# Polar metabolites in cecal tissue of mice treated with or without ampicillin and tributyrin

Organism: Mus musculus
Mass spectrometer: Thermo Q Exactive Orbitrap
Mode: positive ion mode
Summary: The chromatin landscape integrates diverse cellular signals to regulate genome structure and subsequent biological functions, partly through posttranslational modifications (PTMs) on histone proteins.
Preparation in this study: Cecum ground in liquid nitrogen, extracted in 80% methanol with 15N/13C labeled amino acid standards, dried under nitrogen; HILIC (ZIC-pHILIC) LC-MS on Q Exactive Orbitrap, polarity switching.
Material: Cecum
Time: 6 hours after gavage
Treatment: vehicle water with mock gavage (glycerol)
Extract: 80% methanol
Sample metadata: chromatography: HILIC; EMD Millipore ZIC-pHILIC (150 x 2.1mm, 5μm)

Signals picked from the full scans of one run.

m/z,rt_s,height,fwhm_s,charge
180.102,626,5.9e4,31,-
307.122,626,5.7e4,17,-
255.120,626,5.6e4,10,-
58.065,628,4.1e5,13,-
348.170,628,1.8e5,15,-
89.079,628,1.1e5,99,-
158.165,628,8.3e4,46,-
98.984,628,6.7e4,19,-
451.230,628,2.5e5,17,1
611.783,628,1.0e5,29,-
109.063,630,5.8e5,15,-
260.053,630,4.7e5,46,1
102.055,630,4.2e5,21,-
72.981,630,3.2e5,15,-
158.068,630,3.0e5,15,-
166.107,630,2.8e5,17,-
155.069,630,2.6e5,17,-
151.058,630,2.6e5,15,-
203.103,630,2.1e5,15,-
61.011,630,1.9e5,19,-
127.015,630,1.7e5,17,-
223.034,630,1.7e5,19,-
126.055,630,1.4e5,33,-
147.076,630,1.3e5,23,-
200.103,630,1.2e5,13,-
151.055,630,1.1e5,17,-
187.108,630,1.1e5,46,-
153.057,630,1.0e5,17,-
122.081,630,9.4e4,61,-
231.170,630,8.8e4,19,-
371.148,630,8.0e4,17,-
209.069,630,7.9e4,36,-
113.071,630,7.8e4,78,-
173.165,630,7.6e4,21,-
87.026,630,7.4e4,17,-
275.124,630,7.3e4,31,-
277.095,630,7.1e4,11,-
216.087,630,6.5e4,23,-
114.128,630,5.8e4,11,-
107.065,630,5.7e4,19,-
247.129,630,5.6e4,29,-
60.056,630,5.5e4,10,-
426.187,630,5.4e4,13,-
138.049,631,6.6e5,17,-
174.039,631,5.8e5,17,-
244.079,631,4.7e5,65,1
56.050,631,4.4e5,25,-
417.245,631,1.3e5,15,-
105.067,631,1.2e5,11,-
356.146,631,1.1e5,11,-
159.092,631,1.1e5,15,-
152.071,631,1.1e5,40,-
416.185,631,9.8e4,19,-
262.176,631,7.7e4,17,-
267.059,631,6.3e4,19,-
230.139,631,6.1e4,17,-
361.146,631,6.1e4,11,-
212.139,631,5.9e4,21,-
128.107,631,5.7e4,23,-
263.139,631,5.5e4,17,-
72.981,635,2.2e5,8,-
188.054,635,1.9e5,19,-
204.097,635,1.1e5,19,-
141.139,635,8.5e4,21,-
146.060,635,7.8e4,17,-
109.101,635,7.1e4,61,-
207.104,635,7.0e4,11,-
137.065,635,6.3e4,50,-
114.091,637,4.7e5,46,-
243.053,637,2.5e5,17,-
246.095,637,2.0e5,17,-
230.186,637,1.6e5,13,-
204.028,637,1.3e5,17,-
230.102,637,9.5e4,19,-
227.079,637,8.6e4,15,-
346.165,637,8.1e4,23,-
116.126,637,7.4e4,25,-
224.113,639,6.8e5,17,1
194.117,639,4.5e5,33,-
174.076,639,3.2e5,23,-
262.069,639,1.2e5,15,-
244.111,639,9.2e4,17,-
322.187,639,8.4e4,21,-
214.064,639,8.4e4,15,-
103.050,639,8.0e4,21,-
167.076,639,7.5e4,19,-
249.061,639,6.6e4,15,-
276.196,641,4.0e5,99,-
158.081,641,3.1e5,29,-
153.041,641,2.2e5,17,-
176.128,641,1.9e5,25,-
273.048,641,1.7e5,13,-
219.097,641,1.6e5,15,-
315.158,641,1.6e5,59,-
143.081,641,1.5e5,38,-
257.074,641,1.3e5,13,-
196.097,641,1.2e5,21,-
144.149,641,1.0e5,25,-
138.103,641,9.6e4,17,-
236.113,641,7.7e4,40,-
